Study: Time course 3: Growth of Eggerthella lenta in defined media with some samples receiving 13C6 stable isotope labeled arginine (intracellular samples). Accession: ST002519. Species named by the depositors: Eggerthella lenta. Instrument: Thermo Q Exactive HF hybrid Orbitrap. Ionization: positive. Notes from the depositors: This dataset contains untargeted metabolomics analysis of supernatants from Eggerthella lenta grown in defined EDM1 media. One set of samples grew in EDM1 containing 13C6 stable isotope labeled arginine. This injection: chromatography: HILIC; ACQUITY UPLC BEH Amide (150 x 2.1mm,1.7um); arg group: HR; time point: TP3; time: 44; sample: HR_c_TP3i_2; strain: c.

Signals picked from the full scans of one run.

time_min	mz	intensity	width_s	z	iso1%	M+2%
1.04	182.9621	6.4e5	2	-	-	-
1.04	213.2147	6.1e5	2	-	-	-
1.04	244.8672	6.1e5	2	-	-	-
1.04	158.9490	5.5e5	2	-	-	-
1.05	302.1962	5.9e5	2	-	-	-
1.05	616.4640	5.7e5	2	-	-	-
1.05	290.1961	5.7e5	3	-	-	-
1.05	133.9600	5.5e5	4	-	-	-
1.05	96.9720	5.4e5	2	-	-	-
1.05	114.9564	5.4e5	3	-	-	-
1.05	116.9720	5.4e5	2	-	-	-
1.05	158.1654	5.3e5	2	-	-	-
1.05	112.9559	4.7e5	18	-	-	-
1.05	111.9685	4.6e5	2	-	-	-
1.05	366.7986	4.4e5	2	-	-	-
1.05	98.9693	4.2e5	15	-	-	-
1.05	343.3321	4.0e5	4	-	-	-
1.05	300.8975	3.8e5	2	-	-	-
1.05	100.9569	3.2e5	6	-	-	-
1.05	405.8246	3.1e5	4	-	-	-
1.05	431.8242	3.1e5	13	-	-	-
1.05	316.7972	3.1e5	2	-	-	-
1.05	145.9794	2.9e5	18	-	-	-
1.05	332.2433	2.9e5	3	-	-	-
1.05	318.2278	2.8e5	4	-	-	-
1.05	142.9557	2.7e5	18	-	-	-
1.05	390.7975	2.7e5	3	-	-	-
1.05	117.9798	2.6e5	3	-	-	-
1.05	126.9676	2.6e5	7	-	-	-
1.05	88.9321	2.5e5	18	-	-	-
1.05	505.7497	2.1e5	3	-	-	-
1.05	89.9399	2.1e5	18	-	-	-
1.05	130.9666	1.9e5	4	-	-	-
1.05	155.9744	1.4e5	14	-	-	-
1.06	242.2117	6.2e5	2	-	-	-
1.06	281.1383	5.1e5	2	-	-	-
1.06	181.1226	5.0e5	2	-	-	-
1.06	91.0543	4.9e5	4	-	-	-
1.06	157.9740	4.9e5	53	-	-	-
1.06	97.0649	3.9e5	6	-	-	-
1.06	303.9041	3.7e5	4	-	-	-
1.06	108.0578	3.6e5	2	-	-	-
1.06	215.1275	3.6e5	2	-	-	-
1.06	188.9790	3.5e5	18	-	-	-
1.06	370.3318	3.4e5	2	-	-	-
1.06	484.3846	3.0e5	2	-	-	-
1.06	135.0806	2.9e5	3	-	-	-
1.06	107.0856	2.9e5	3	-	-	-
1.06	115.0755	2.7e5	6	-	-	-
1.06	287.2696	2.5e5	2	-	-	-
1.06	394.7937	2.4e5	3	-	-	-
1.06	118.9675	2.0e5	4	-	-	-
1.06	226.2167	1.6e5	4	-	-	-
1.07	121.1013	6.9e5	2	-	-	-
1.07	328.1206	3.4e5	2	-	-	-
1.07	101.0598	3.0e5	4	-	-	-
1.07	239.1647	1.1e5	3	-	-	-
1.08	211.1695	6.8e5	3	-	-	-
1.08	280.2637	6.6e5	2	-	-	-
1.08	193.1588	5.4e5	2	-	-	-
1.08	175.1484	3.6e5	4	-	-	-
1.09	95.0856	6.0e5	7	-	-	-
1.09	246.1705	5.8e5	4	-	-	-
1.09	182.9754	5.0e5	7	-	-	-
1.09	294.1913	4.7e5	2	-	-	-
1.09	692.4876	4.4e5	3	-	-	-
1.09	183.1020	4.2e5	3	-	-	-
1.09	656.4588	4.1e5	4	2	85	-
1.09	152.1072	3.3e5	5	-	-	-
1.09	198.1770	3.2e5	2	-	-	-
1.09	670.4746	2.9e5	2	-	-	-
1.09	140.9668	1.2e5	4	-	-	-
1.10	245.2228	6.2e5	2	-	-	-
1.10	678.4731	5.4e5	3	2	72	-
1.11	274.2013	4.6e5	5	-	-	-
1.11	227.1643	4.6e5	5	-	-	-
1.11	419.3166	4.3e5	2	-	-	-
1.11	714.5013	3.7e5	4	2	68	-
1.11	732.5477	3.4e5	3	-	-	-
1.11	290.2328	3.1e5	3	-	-	-
1.11	772.5421	2.7e5	2	-	-	-
1.11	233.1670	2.5e5	3	-	-	-
1.12	824.5662	7.0e5	2	2	101	-
1.12	237.1696	6.9e5	2	-	-	-
1.12	802.5540	6.9e5	2	2	126	-
1.12	400.3792	6.7e5	2	-	-	-
1.12	258.2793	6.7e5	2	-	-	-
1.12	141.9520	6.4e5	6	-	-	-
1.12	330.3007	6.2e5	2	-	-	-
1.12	130.1592	6.0e5	3	-	-	-
1.12	314.3057	5.5e5	5	-	-	-
1.12	210.1707	5.5e5	2	-	-	-
1.12	117.0912	5.2e5	2	-	-	-
1.12	736.5139	5.2e5	3	2	83	-
1.12	430.3892	5.1e5	2	-	-	-
1.12	416.3740	4.8e5	2	-	-	-
1.12	128.1072	4.8e5	2	-	-	-
1.12	455.3458	4.7e5	2	-	-	-
1.12	111.0203	4.5e5	5	-	-	-
1.12	163.9906	4.5e5	2	-	-	-
1.12	99.5124	4.1e5	7	-	-	-
1.12	154.9904	4.1e5	4	-	-	-
1.12	73.0649	4.1e5	3	-	-	-
1.12	99.0138	3.8e5	4	-	-	-
1.12	200.2372	3.7e5	2	-	-	-
1.12	854.5775	3.5e5	2	2	119	-
1.12	876.5904	3.5e5	3	-	-	-
1.12	96.9610	3.5e5	18	-	-	-
1.12	182.1906	3.2e5	2	-	-	-
1.12	336.2385	3.1e5	6	-	-	-
1.12	184.5399	2.8e5	5	-	-	-
1.12	141.9672	2.7e5	10	-	-	-
1.12	228.1601	2.7e5	2	-	-	-
1.12	95.0492	2.5e5	7	-	-	-
1.12	100.5101	2.5e5	5	-	-	-
1.12	795.0564	2.4e5	2	-	-	-
1.12	183.9846	2.4e5	5	-	-	-
1.12	424.3633	2.4e5	6	-	-	-
1.12	141.9272	2.3e5	16	-	-	-
1.12	197.0013	2.3e5	11	-	-	-
1.12	268.2120	2.2e5	5	-	-	-
1.12	141.0912	2.1e5	6	-	-	-
1.12	137.0963	2.0e5	6	-	-	-
1.12	131.9744	1.7e5	13	-	-	-
1.13	316.3213	5.8e5	2	-	-	-
1.13	210.0588	5.8e5	7	-	-	-
1.13	181.0262	5.3e5	2	-	-	-
1.13	111.0442	3.9e5	2	-	-	-
1.13	125.1075	3.7e5	15	-	-	-
1.13	105.0448	3.2e5	11	-	-	-
1.13	272.2949	2.8e5	3	-	-	-
1.13	107.0704	2.5e5	7	-	-	-
1.13	314.0146	2.5e5	8	-	-	-
1.13	170.0271	2.4e5	8	-	-	-
1.13	185.9835	2.3e5	19	-	-	-
1.13	184.1335	2.0e5	3	-	-	-
1.13	160.9696	1.3e5	22	-	-	-
1.13	119.0716	1.3e5	9	-	-	-
1.14	223.1546	4.2e5	4	-	-	-
1.14	195.1573	3.9e5	335	-	-	-
1.14	184.9895	2.1e5	4	-	-	-
1.14	77.0374	1.9e5	11	-	-	-
1.14	178.1594	1.6e5	13	-	-	-
1.15	182.9950	3.9e5	41	-	-	-
1.15	196.1616	2.7e5	5	-	-	-
1.15	181.9932	2.5e5	13	-	-	-
1.15	166.0977	2.4e5	2	-	-	-
1.15	86.0601	2.3e5	11	-	-	-
1.15	196.1804	2.0e5	9	-	-	-
1.15	141.9695	1.6e5	5	-	-	-
1.15	144.9571	1.4e5	20	-	-	-
1.15	97.9725	1.2e5	9	-	-	-
1.15	97.0398	1.1e5	4	-	-	-
1.15	120.1035	1.0e5	12	-	-	-
1.15	78.0422	8.7e4	3	-	-	-
1.15	214.0706	7.0e5	9	-	-	-
1.15	90.0551	4.4e5	6	-	-	-
1.15	214.0356	4.3e5	3	-	-	-
1.15	214.1123	3.9e5	5	-	-	-
1.15	214.9713	3.3e5	9	-	-	-
1.15	148.1333	2.8e5	5	-	-	-
1.15	140.9668	1.5e5	9	-	-	-
1.15	183.0300	1.5e5	10	-	-	-
1.15	94.0653	1.4e5	3	-	-	-
1.15	182.9977	1.4e5	44	-	-	-
1.15	147.9522	1.3e5	44	-	-	-
1.16	224.2008	2.6e5	49	-	-	-
1.16	248.8630	1.5e5	9	-	-	-
1.16	328.2332	1.4e5	2	-	-	-
1.16	314.8500	1.1e5	16	-	-	-
1.16	103.1312	1.0e5	12	-	-	-
1.16	89.1074	7.7e4	3	-	-	-
1.16	218.0912	7.1e4	4	-	-	-
1.17	325.2488	4.8e5	3	-	-	-
1.17	216.1599	3.4e5	3	-	-	-
1.17	128.0708	2.4e5	8	-	-	-
1.17	370.3066	1.8e5	4	-	-	-
1.17	394.9076	1.6e5	3	-	-	-
1.17	174.9534	1.6e5	8	-	-	-
1.17	146.9873	1.2e5	11	-	-	-
1.17	173.9850	1.1e5	5	-	-	-
1.17	104.9591	9.6e4	11	-	-	-
1.17	179.1283	9.2e4	3	-	-	-
1.17	172.1529	7.9e4	4	-	-	-
1.17	286.2742	5.6e5	7	1	20	-
1.17	355.8766	4.0e5	5	-	-	-
1.17	224.0123	3.4e5	17	-	-	-
1.17	144.9756	2.4e5	5	-	-	-
1.17	84.0809	2.3e5	27	-	-	-
1.17	196.1594	2.3e5	9	-	-	-
1.17	183.9848	2.1e5	11	-	-	-
1.17	226.0122	1.6e5	6	-	-	-
1.17	501.8068	1.6e5	4	-	-	-
1.17	252.9728	1.3e5	3	-	-	-
1.17	233.9150	1.3e5	8	-	-	-
1.17	373.8872	1.3e5	3	-	-	-
1.17	127.9795	1.1e5	4	-	-	-
1.17	291.9991	1.1e5	3	-	-	-
1.18	172.9566	5.3e5	11	-	-	-
1.18	170.1176	4.3e5	4	-	-	-
